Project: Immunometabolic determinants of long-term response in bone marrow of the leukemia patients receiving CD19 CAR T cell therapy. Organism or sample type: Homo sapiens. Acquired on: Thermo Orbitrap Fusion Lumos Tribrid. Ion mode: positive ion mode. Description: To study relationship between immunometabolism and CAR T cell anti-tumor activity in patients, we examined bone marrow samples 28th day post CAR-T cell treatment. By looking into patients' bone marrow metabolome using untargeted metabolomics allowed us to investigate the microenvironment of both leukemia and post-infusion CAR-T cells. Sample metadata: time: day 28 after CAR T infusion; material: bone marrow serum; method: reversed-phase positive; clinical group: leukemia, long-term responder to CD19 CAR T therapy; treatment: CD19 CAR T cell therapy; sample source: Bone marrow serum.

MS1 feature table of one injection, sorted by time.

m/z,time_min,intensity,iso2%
327.0517,0.99,4.1e6,-
677.3585,0.99,4.0e6,-
711.3521,0.99,3.8e6,-
1152.7675,0.99,3.7e6,-
915.3138,0.99,3.6e6,-
1186.7605,0.99,3.4e6,-
1077.2953,0.99,3.4e6,-
174.9381,0.99,3.2e6,-
1111.2892,0.99,3.1e6,-
643.3649,0.99,2.9e6,-
1088.1241,0.99,2.9e6,-
1382.7352,0.99,2.6e6,-
956.7932,0.99,2.5e6,-
1126.7609,0.99,2.5e6,-
616.8565,0.99,2.4e6,-
666.9890,0.99,2.3e6,-
173.0785,0.99,2.1e6,-
1024.7808,0.99,2.1e6,-
1153.2695,0.99,2.1e6,-
1025.4618,0.99,2.0e6,-
1161.4370,0.99,1.9e6,-
1281.2562,0.99,1.9e6,-
463.0266,0.99,1.8e6,-
532.8952,0.99,1.8e6,-
1138.7729,0.99,1.8e6,-
1098.7748,0.99,1.7e6,-
929.4878,0.99,1.7e6,-
956.8759,0.99,1.4e6,-
821.3208,0.99,1.4e6,-
106.9505,0.99,1.3e6,-
100.7583,0.99,1.2e6,-
1390.7221,0.99,1.2e6,-
855.3134,0.99,1.2e6,-
794.8941,0.99,1.2e6,-
884.1636,0.99,1.2e6,-
1228.7430,0.99,1.1e6,-
394.8742,0.99,1.1e6,-
1094.1169,0.99,1.1e6,-
1289.2421,0.99,1.0e6,-
1162.1045,0.99,9.9e5,-
413.2666,0.99,9.1e5,-
726.9073,0.99,8.8e5,-
938.9379,0.99,8.5e5,-
178.2869,1.00,6.5e6,-
257.1625,1.00,1.7e6,-
462.8619,1.00,1.5e6,-
261.1309,1.00,9.8e5,-
181.0836,1.00,7.9e5,-
310.9131,1.01,4.9e6,-
935.8047,1.01,4.7e6,-
862.8021,1.01,4.2e6,-
802.8014,1.01,3.9e6,-
1003.7928,1.01,3.3e6,-
930.7894,1.01,3.3e6,-
938.7762,1.01,3.0e6,-
870.7886,1.01,2.8e6,-
336.0156,1.01,1.9e6,-
530.8509,1.01,1.2e6,-
110.0713,1.01,1.1e6,-
171.0628,1.01,1.0e6,-
161.1284,1.01,7.5e5,-
200.0407,1.02,5.8e6,-
219.0830,1.02,5.5e6,-
178.0588,1.02,4.0e6,-
197.1010,1.02,3.9e6,-
120.0032,1.02,3.2e6,-
134.0188,1.03,5.5e6,-
150.0138,1.03,4.5e6,-
177.0247,1.03,3.3e6,-
188.1395,1.03,2.3e6,-
306.9772,1.03,2.0e6,-
155.0427,1.03,1.6e6,-
284.9952,1.03,1.5e6,-
256.8207,1.04,6.5e6,-
254.8236,1.04,5.9e6,-
248.9989,1.04,5.2e6,-
169.9857,1.04,5.1e6,-
151.0477,1.04,5.0e6,-
306.9577,1.04,4.2e6,-
152.0317,1.04,4.0e6,-
364.9162,1.04,3.6e6,-
366.9130,1.04,3.1e6,-
148.0038,1.04,2.8e6,-
241.0311,1.04,2.8e6,-
207.0142,1.04,2.8e6,-
198.8621,1.04,2.7e6,-
308.9547,1.04,2.6e6,-
196.8649,1.04,2.5e6,-
105.1103,1.04,1.7e6,-
185.0323,1.04,1.6e6,-
139.9820,1.04,1.4e6,-
250.9959,1.04,1.4e6,-
133.0607,1.04,1.1e6,-
285.9032,1.04,9.8e5,-
178.0086,1.04,7.5e5,-
164.0291,1.05,5.7e6,-
126.0218,1.05,2.5e6,-
142.0473,1.05,1.3e6,-
137.0708,1.05,8.4e5,-
120.0653,1.06,4.9e6,-
192.0241,1.06,4.0e6,-
214.0059,1.06,2.9e6,-
170.0421,1.06,2.7e6,-
376.9279,1.06,2.0e6,-
378.9250,1.06,2.0e6,31
271.9645,1.06,1.9e6,-
163.1092,1.06,8.9e5,-
310.0565,1.06,8.6e5,-
273.9617,1.06,7.2e5,-
258.1096,1.07,6.4e6,-
136.0479,1.07,6.3e6,-
198.0847,1.07,5.8e6,-
261.0108,1.07,5.6e6,31
176.1027,1.07,5.1e6,-
219.0264,1.07,3.8e6,6
159.0762,1.07,3.6e6,-
318.9695,1.07,2.8e6,-
499.0324,1.07,2.2e6,56
227.1249,1.07,2.0e6,-
320.9665,1.07,1.9e6,-
441.0738,1.07,1.9e6,-
127.0387,1.07,1.7e6,-
220.0666,1.07,1.6e6,-
316.1110,1.07,1.3e6,-
556.9908,1.07,8.5e5,-
616.9468,1.07,8.3e5,-
325.1123,1.08,3.7e6,-
280.0915,1.08,2.4e6,-
193.1543,1.08,2.2e6,-
145.0493,1.08,1.9e6,-
205.0676,1.08,1.7e6,-
198.0969,1.08,1.2e6,-
405.0500,1.08,1.1e6,-
427.0319,1.08,8.9e5,-
252.1074,1.09,1.5e6,-
274.0894,1.09,1.3e6,-
309.1290,1.10,3.3e6,-
160.0967,1.10,1.7e6,-
331.1109,1.10,1.4e6,-
121.0718,1.10,7.3e5,-
129.0657,1.11,4.9e6,3
203.1498,1.11,2.1e6,-
154.0586,1.11,1.2e6,-
370.0734,1.11,7.7e5,-
365.1051,1.12,2.3e6,-
181.0083,1.13,1.4e6,-
138.0549,1.14,2.1e6,-
276.1189,1.15,2.6e6,-
298.1012,1.15,1.2e6,-
138.0525,1.15,5.8e6,-
114.0662,1.15,3.7e6,-
160.0344,1.15,3.1e6,-
132.1018,1.15,2.0e6,-
141.0656,1.15,7.2e5,-
527.1582,1.16,1.3e6,-
187.0577,1.17,6.1e6,-
141.0658,1.17,4.1e6,-
146.1175,1.18,2.4e6,-
131.0814,1.19,7.2e5,-
174.1125,1.20,9.6e5,-
176.1030,1.20,7.6e5,-
246.0908,1.20,7.0e5,-
175.1077,1.21,4.9e6,-
197.0897,1.21,1.5e6,-
268.2455,1.21,1.4e6,-
259.0925,1.21,1.4e6,-
219.0717,1.21,8.4e5,-
153.1273,1.21,7.9e5,-
119.0160,1.22,1.1e6,-
219.1704,1.22,8.2e5,-
287.1967,1.23,5.5e6,-
229.1184,1.23,3.4e6,-
251.1002,1.23,7.7e5,-
355.0699,1.27,6.1e6,17
223.0637,1.27,1.6e6,-
346.0094,1.27,1.4e6,-
367.9913,1.27,7.6e5,-
274.0921,1.27,6.9e5,-
337.0147,1.28,2.7e6,-
358.9966,1.28,1.9e6,-
130.0498,1.28,1.4e6,-
141.0659,1.28,9.2e5,-
355.0253,1.28,8.0e5,-
132.0767,1.28,7.9e5,-
140.9820,1.28,6.8e5,-
113.9636,1.29,9.1e5,-
154.0975,1.30,6.2e6,-
125.9862,1.30,8.6e5,-
393.0022,1.31,2.1e6,-
217.1047,1.31,1.4e6,-
414.9842,1.31,1.3e6,-
147.0763,1.31,1.3e6,-
188.1282,1.31,1.0e6,-
249.1082,1.31,8.1e5,-
371.0201,1.32,4.0e6,7
116.9661,1.32,3.0e6,-
141.9586,1.32,2.0e6,-
153.9978,1.32,1.1e6,-
114.0662,1.32,1.0e6,-
138.9859,1.32,9.6e5,-
